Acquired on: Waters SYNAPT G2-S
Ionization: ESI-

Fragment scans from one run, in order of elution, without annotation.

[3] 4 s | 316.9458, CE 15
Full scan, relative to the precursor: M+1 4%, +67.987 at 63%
208.8646,100
112.9855,62
260.8716,41
184.8739,35
228.8971,27
252.8544,24
226.8708,20
244.8837,20
202.9007,19
209.8644,19
225.8934,19

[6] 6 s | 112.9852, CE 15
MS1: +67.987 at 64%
99.9273,100

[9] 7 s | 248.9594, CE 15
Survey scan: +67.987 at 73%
136.9220,100
153.9785,49
166.1268,33
168.8632,32
136.9304,26

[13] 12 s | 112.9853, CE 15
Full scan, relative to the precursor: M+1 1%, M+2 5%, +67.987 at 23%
88.0807,100
80.3432,91
103.1662,53
99.9279,49
84.9397,47

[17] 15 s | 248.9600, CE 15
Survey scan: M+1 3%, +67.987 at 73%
228.9476,100
136.9350,47
166.8638,45
239.8159,41
168.8618,31
136.9223,29

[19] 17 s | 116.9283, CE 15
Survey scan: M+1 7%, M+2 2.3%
52.7573,100
116.9266,43
99.9257,33

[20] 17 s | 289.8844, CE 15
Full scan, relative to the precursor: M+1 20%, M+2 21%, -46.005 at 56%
225.8692,100
207.8598,74
208.8641,54
155.9526,52
178.9312,45
211.8643,45
210.8652,37
101.9397,31
211.8802,25

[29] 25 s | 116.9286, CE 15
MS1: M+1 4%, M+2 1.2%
99.9268,100

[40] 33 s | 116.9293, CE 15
101.9233,100

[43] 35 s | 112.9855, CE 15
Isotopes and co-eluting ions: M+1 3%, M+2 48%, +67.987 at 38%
87.9454,100

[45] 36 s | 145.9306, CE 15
118.9693,100

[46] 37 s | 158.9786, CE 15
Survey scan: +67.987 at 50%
114.9896,100
88.9899,84
142.8907,75
